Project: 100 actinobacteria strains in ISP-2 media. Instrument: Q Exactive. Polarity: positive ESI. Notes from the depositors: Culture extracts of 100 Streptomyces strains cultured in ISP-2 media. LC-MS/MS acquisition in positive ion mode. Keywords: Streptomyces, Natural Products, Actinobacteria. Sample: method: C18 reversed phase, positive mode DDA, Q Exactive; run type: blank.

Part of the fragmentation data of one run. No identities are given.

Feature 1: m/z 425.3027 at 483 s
- Strong, > 10 %: 112.9999 123.0417
- Weak, ≤ 10 %: 109.1012 123.0804 137.0574 169.0261 181.0834 237.1101 295.1517

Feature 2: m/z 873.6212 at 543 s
- Strong, > 10 %: 441.2978 442.3014 455.3135 456.3168

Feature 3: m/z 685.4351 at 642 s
- Strong, > 10 %: 123.0415 137.0573 195.0992 209.0780 685.4358
- Weak, ≤ 10 %: 134.9362 161.0100 163.0730 181.0833 211.0940 223.0939 237.1101 267.1198 313.9171 329.1571 349.1644 369.1897 379.3135

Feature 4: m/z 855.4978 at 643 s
- Strong, > 10 %: 286.9904 855.4969
- Weak, ≤ 10 %: 305.0008
